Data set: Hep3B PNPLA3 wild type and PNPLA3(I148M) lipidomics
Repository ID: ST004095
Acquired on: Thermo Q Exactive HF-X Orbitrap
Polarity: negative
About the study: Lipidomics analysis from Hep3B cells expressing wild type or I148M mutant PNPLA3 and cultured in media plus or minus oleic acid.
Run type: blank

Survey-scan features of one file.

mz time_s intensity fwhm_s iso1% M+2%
311.223 785 1.8e4 6 - -
816.608 786 2.0e4 9 - -
404.931 786 1.3e4 4 - -
273.034 787 2.2e4 15 - -
210.884 787 2.0e4 16 - -
400.909 787 2.0e4 9 - -
239.092 787 2.0e4 9 - -
484.446 787 1.8e4 7 - -
280.055 788 1.5e4 7 - -
650.868 789 2.2e4 8 - -
239.903 789 1.8e4 20 - -
465.431 789 1.7e4 5 - -
210.992 789 1.2e4 9 - -
469.426 790 1.6e4 11 - -
216.981 790 1.4e4 7 - -
301.100 791 3.8e4 35 - -
302.832 791 1.8e4 13 - -
722.587 791 1.6e4 9 - -
266.862 791 1.4e4 14 - -
229.108 792 1.9e4 37 - -
742.596 792 1.7e4 12 - -
576.863 792 1.5e4 8 - -
204.041 792 1.3e4 17 - -
303.914 793 1.8e4 18 - -
774.640 793 1.7e4 8 - -
267.010 794 2.2e4 11 - -
841.629 794 2.1e4 15 - -
231.925 794 1.7e4 28 - -
212.882 794 1.3e4 15 - -
796.591 796 2.3e4 26 - -
488.894 796 1.8e4 23 - -
215.092 796 1.3e4 13 - -
294.179 797 2.0e4 4 - -
727.601 798 2.0e4 60 - -
272.861 799 2.1e4 28 - -
871.625 799 2.9e4 28 - -
210.992 799 1.7e4 5 - -
455.154 799 1.3e4 12 - -
1144.850 800 2.9e4 8 - -
800.613 800 2.0e4 19 - -
373.050 800 1.7e4 8 - -
385.939 801 2.0e4 7 - -
246.093 801 1.9e4 24 - -
472.918 801 1.8e4 15 - -
816.607 801 1.3e4 15 - -
383.353 801 1.2e4 11 - -
857.573 802 2.3e4 5 - -
846.601 802 2.3e4 85 - -
722.589 802 2.2e4 4 - -
656.886 802 1.9e4 30 - -
257.176 802 1.6e4 18 - -
217.112 803 2.6e4 30 - -
686.839 803 1.7e4 7 - -
294.180 803 1.7e4 9 - -
670.864 803 1.6e4 8 - -
531.409 803 1.6e4 15 - -
216.981 803 1.5e4 9 - -
241.108 803 1.5e4 4 - -
260.036 804 1.7e4 27 - -
742.596 804 1.7e4 9 - -
297.162 804 1.6e4 11 - -
201.940 804 1.3e4 7 - -
499.157 804 1.2e4 6 - -
469.427 805 1.7e4 15 - -
650.869 806 2.5e4 36 - -
387.103 806 2.1e4 14 - -
481.332 806 1.7e4 15 - -
221.155 806 1.6e4 29 - -
229.090 806 1.3e4 6 - -
795.635 807 2.2e4 33 - -
602.877 807 2.0e4 9 - -
242.906 807 1.3e4 5 - -
298.157 807 1.2e4 11 - -
265.148 808 2.5e4 88 - -
243.947 808 1.7e4 15 - -
299.259 808 1.6e4 23 - -
484.446 809 2.0e4 27 - -
692.857 809 2.0e4 6 - -
212.882 809 1.3e4 12 - -
302.828 810 2.1e4 14 - -
774.640 810 1.8e4 41 - -
257.140 810 1.5e4 13 - -
640.844 810 1.3e4 6 - -
286.027 810 2.1e4 20 - -
215.092 810 1.9e4 15 - -
640.913 810 1.7e4 18 - -
534.889 810 1.4e4 17 - -
273.034 810 1.3e4 10 - -
239.092 811 2.3e4 30 - -
618.851 811 2.1e4 14 - -
215.005 811 1.8e4 41 - -
530.867 811 1.6e4 6 - -
506.982 811 1.6e4 20 - -
556.881 812 3.1e4 29 - -
356.925 812 1.8e4 9 - -
841.629 812 1.8e4 13 - -
228.963 812 1.5e4 15 - -
298.957 812 1.2e4 7 - -
266.862 812 1.2e4 11 - -
239.129 813 1.7e4 8 - -
468.897 814 2.3e4 45 - -
267.010 814 1.8e4 10 - -
676.882 814 1.4e4 13 - -
537.435 814 1.3e4 4 - -
213.113 815 1.4e4 14 - -
250.982 815 1.2e4 4 - -
551.541 816 2.5e4 23 - -
243.124 816 1.6e4 24 - -
401.083 817 3.3e4 24 - -
332.922 817 1.9e4 39 - -
1144.851 817 1.9e4 12 - -
390.871 817 1.7e4 12 - -
269.213 818 1.9e4 9 - -
742.596 818 1.8e4 13 - -
800.613 818 1.6e4 14 - -
699.617 819 1.6e4 11 - -
385.939 819 1.5e4 6 - -
257.176 819 1.7e4 10 - -
618.852 820 2.0e4 12 - -
400.909 820 1.9e4 49 - -
1020.839 820 1.8e4 7 - -
355.158 820 1.3e4 22 - -
796.592 821 2.1e4 58 - -
302.832 821 1.8e4 16 - -
488.894 821 1.7e4 18 - -
492.899 821 1.6e4 11 - -
295.952 821 1.5e4 15 - -
271.192 822 1.4e4 9 - -
215.138 822 1.3e4 10 - -
280.055 823 1.6e4 16 - -
524.513 823 1.4e4 16 - -
640.911 823 1.3e4 6 - -
396.891 824 2.3e4 42 - -
203.936 824 2.3e4 59 - -
430.070 824 2.1e4 23 - -
472.918 824 1.9e4 17 - -
1030.877 824 1.8e4 30 - -
718.859 824 1.2e4 7 - -
722.589 825 1.7e4 24 - -
216.981 825 1.3e4 7 - -
356.925 826 1.5e4 5 - -
322.887 826 1.4e4 13 - -
676.882 827 1.8e4 8 - -
270.860 827 1.4e4 22 - -
670.863 828 1.7e4 8 - -
373.050 828 1.6e4 9 - -
260.036 829 2.1e4 11 - -
210.884 829 1.9e4 9 - -
482.877 829 1.9e4 22 - -
845.537 829 1.7e4 7 - -
239.903 829 1.6e4 5 - -
394.892 830 1.8e4 7 - -
272.861 830 1.7e4 17 - -
243.124 830 1.4e4 12 - -
424.912 830 1.2e4 18 - -
857.573 831 2.8e4 37 51 -
1098.863 831 2.1e4 12 - -
761.604 831 1.8e4 13 - -
524.513 831 1.7e4 13 - -
269.861 831 1.6e4 17 - -
1020.840 831 1.5e4 8 - -
306.919 831 1.2e4 16 - -
271.228 832 2.5e4 9 - -
286.027 832 1.8e4 22 - -
267.010 832 1.7e4 8 - -
634.894 832 1.5e4 21 - -
297.243 832 1.4e4 13 - -
493.463 832 1.3e4 6 - -
492.901 832 1.1e4 5 - -
299.259 833 1.9e4 30 - -
221.154 833 1.8e4 20 - -
294.180 833 1.7e4 54 - -
640.844 833 1.5e4 13 - -
758.650 833 1.4e4 5 - -
576.864 834 2.1e4 38 - -
277.145 834 1.9e4 22 - -
716.617 834 1.8e4 51 - -
204.041 834 1.8e4 8 - -
430.069 834 1.6e4 10 - -
385.939 834 1.5e4 12 - -
257.140 835 1.9e4 9 - -
210.916 835 1.8e4 13 - -
215.005 835 1.7e4 24 - -
298.957 835 1.4e4 8 - -
1315.298 836 2.2e4 4 - -
712.844 836 1.1e4 7 - -
608.895 837 2.9e4 37 - -
1319.295 837 2.8e4 4 - -
686.840 837 1.8e4 25 - -
233.990 837 1.6e4 17 - -
841.577 837 1.6e4 7 - -
230.904 837 2.4e4 84 - -
473.283 837 2.0e4 35 - -
229.108 837 1.7e4 24 - -
313.165 837 1.3e4 7 - -
585.344 838 1.2e4 6 - -
207.931 839 2.4e4 37 - -
242.921 839 2.0e4 72 - -
1098.862 839 1.8e4 7 - -
426.404 839 1.6e4 22 - -
216.981 839 1.3e4 9 - -
303.914 840 2.1e4 41 - -
800.613 840 1.6e4 5 - -
583.532 841 2.2e4 16 - -
242.906 841 2.2e4 15 - -
249.033 841 2.0e4 22 - -
340.203 841 1.8e4 36 - -
492.900 841 1.7e4 13 - -
404.930 842 1.2e4 7 - -
212.882 842 1.2e4 5 - -
1124.888 843 2.1e4 11 - -
322.887 843 1.6e4 6 - -
241.108 843 1.4e4 13 - -
699.619 844 1.8e4 5 - -
226.985 845 1.7e4 17 - -
300.920 845 1.6e4 11 - -
218.963 845 1.3e4 6 - -
228.963 846 1.8e4 20 - -
1020.839 846 1.7e4 13 - -
257.176 846 1.5e4 26 - -
215.138 846 1.2e4 8 - -
1055.898 846 3.8e4 11 48 -
385.939 846 2.3e4 11 - -
481.333 846 1.9e4 28 - -
472.918 846 1.8e4 12 - -
243.953 846 1.4e4 8 - -
692.856 847 2.3e4 24 - -
1169.875 847 2.3e4 6 - -
302.830 847 1.9e4 23 - -
373.050 847 1.5e4 15 - -
567.536 848 1.8e4 25 - -
396.891 848 1.7e4 32 - -
560.887 848 1.2e4 7 - -
297.244 848 1.2e4 8 - -
210.916 849 1.8e4 9 - -
862.595 849 1.6e4 22 - -
383.353 849 1.6e4 10 - -
214.355 850 3.7e4 5 - -
230.986 850 1.9e4 86 - -
534.889 850 1.7e4 43 - -
675.561 851 2.6e4 8 - -
322.887 851 1.9e4 7 - -
795.634 851 1.8e4 35 - -
204.041 852 2.1e4 21 - -
826.637 852 2.0e4 23 - -
760.586 852 2.0e4 75 - -
629.444 853 2.6e4 89 - -
203.936 853 1.9e4 16 - -
524.513 853 1.9e4 19 - -
390.871 853 1.6e4 9 - -
363.876 853 1.3e4 9 - -
267.010 854 1.3e4 7 - -
733.607 855 2.5e4 13 - -
387.103 855 2.4e4 32 - -
572.433 855 2.3e4 9 - -
506.982 855 2.0e4 39 - -
312.888 855 1.5e4 12 - -
272.861 855 2.4e4 32 - -
242.906 855 1.4e4 10 - -
688.958 855 1.3e4 9 - -
270.860 855 1.3e4 7 - -
758.652 855 1.3e4 9 - -
824.627 856 2.7e4 65 - -
497.458 856 2.4e4 86 - -
525.490 856 2.0e4 20 - -
650.869 856 2.0e4 31 - -
685.506 856 2.0e4 18 - -
510.498 856 1.9e4 57 - -
404.930 856 1.6e4 9 - -
540.508 856 1.4e4 4 - -
488.000 856 1.4e4 7 - -
209.927 856 1.4e4 11 - -
295.952 856 1.2e4 4 - -
430.069 856 1.2e4 7 - -
691.555 857 1.9e4 8 - -
239.129 857 1.5e4 20 - -
215.092 858 2.3e4 46 - -
618.852 858 2.3e4 20 - -
742.597 858 1.8e4 20 - -
299.259 858 1.6e4 5 - -
218.963 858 1.3e4 14 - -
228.994 859 2.6e4 32 - -
565.557 859 1.8e4 17 - -
257.919 859 1.6e4 8 - -
634.894 859 1.4e4 10 - -
363.876 860 1.3e4 6 - -
692.856 861 2.4e4 28 - -
816.607 861 1.9e4 30 - -
555.499 861 1.9e4 37 - -
492.900 862 1.8e4 6 - -
871.624 862 1.6e4 20 - -
507.479 862 1.6e4 4 - -
306.919 862 1.5e4 9 - -
640.844 862 1.4e4 7 - -
243.124 863 2.4e4 36 - -
686.839 863 1.7e4 9 - -
365.884 863 1.4e4 10 - -
258.918 863 1.1e4 6 - -
1076.888 863 2.2e4 11 - -
266.862 863 1.2e4 6 - -
221.154 864 2.2e4 20 - -
356.924 864 1.7e4 14 - -
402.985 864 1.4e4 9 - -
326.974 864 1.2e4 11 - -
277.145 865 2.1e4 33 - -
640.913 865 1.9e4 30 - -
249.033 865 1.7e4 20 - -
311.223 865 1.4e4 11 - -
493.463 866 1.8e4 7 - -
229.916 866 1.7e4 9 - -
602.877 866 1.6e4 14 - -
857.571 867 2.6e4 13 - -
229.144 867 2.5e4 85 - -
387.103 867 2.1e4 8 - -
242.921 867 2.1e4 16 - -
1098.863 867 1.9e4 13 - -
212.881 867 1.3e4 10 - -
210.992 868 1.6e4 12 - -
262.912 868 1.2e4 14 - -
233.990 870 2.2e4 16 - -
531.409 871 2.0e4 5 - -
524.513 871 1.7e4 12 - -
473.283 872 2.5e4 15 - -
203.936 872 2.2e4 22 - -
472.919 872 1.9e4 18 - -
540.906 872 1.9e4 23 - -
435.894 872 1.3e4 5 - -
618.852 873 2.3e4 19 - -
210.884 873 1.8e4 52 - -
215.138 873 1.5e4 22 - -
302.829 874 1.9e4 29 - -
328.128 874 1.8e4 30 - -
466.900 874 1.3e4 9 - -
685.506 875 2.1e4 33 - -
302.831 875 2.0e4 56 - -
780.597 875 1.9e4 16 - -
506.982 875 1.9e4 22 - -
711.605 875 1.6e4 9 - -
271.192 875 1.5e4 8 - -
841.629 876 2.3e4 33 - -
622.536 876 1.9e4 12 - -
722.588 876 1.7e4 11 - -
270.860 876 1.7e4 19 - -
656.886 877 2.7e4 67 - -
228.963 877 2.2e4 30 - -
492.899 877 1.6e4 13 - -
677.580 878 2.1e4 4 - -
390.871 878 2.0e4 44 - -
231.925 878 1.8e4 9 - -
230.986 878 1.8e4 42 - -
248.889 878 1.6e4 44 - -
779.593 879 3.7e4 15 - -
550.864 879 2.2e4 15 - -
1046.865 879 2.2e4 15 - -
800.612 879 1.7e4 4 - -
299.259 879 1.6e4 19 - -
680.555 880 2.4e4 12 - -
534.888 880 1.7e4 4 - -
571.498 881 2.4e4 16 - -
499.157 881 1.7e4 11 - -
295.952 881 1.6e4 16 - -
328.904 881 2.5e4 81 - -
628.555 881 2.1e4 4 - -
233.154 881 1.9e4 36 - -
373.050 881 1.7e4 13 - -
216.981 881 1.7e4 9 - -
311.223 881 1.6e4 9 - -
536.885 882 2.2e4 27 - -
871.625 882 2.2e4 19 - -
330.036 882 2.0e4 6 - -
404.930 882 1.8e4 10 - -
300.920 882 1.5e4 7 - -
754.581 883 2.1e4 7 - -
530.867 883 1.6e4 17 - -
699.612 883 1.5e4 7 - -
269.861 883 1.4e4 17 - -
862.596 884 2.4e4 8 - -
312.888 884 2.2e4 11 - -
233.990 884 2.0e4 31 - -
717.612 884 2.0e4 11 - -
249.033 884 1.9e4 37 - -
795.634 884 1.9e4 4 - -
531.409 884 1.7e4 15 - -
271.228 884 1.2e4 5 - -
826.637 885 2.2e4 27 - -
297.162 886 1.4e4 8 - -
650.869 887 2.3e4 39 - -
246.093 887 1.8e4 27 - -
465.432 887 1.7e4 17 - -
383.353 887 1.4e4 6 - -
484.446 887 1.4e4 5 - -
328.128 888 1.6e4 4 - -
1390.314 889 3.0e4 5 - -
1392.313 889 2.9e4 4 - -
227.967 889 1.8e4 33 - -
424.912 889 1.2e4 12 - -
210.992 890 2.1e4 18 - -
602.875 890 1.6e4 18 - -
728.602 890 1.5e4 9 - -
231.938 890 1.1e4 6 - -
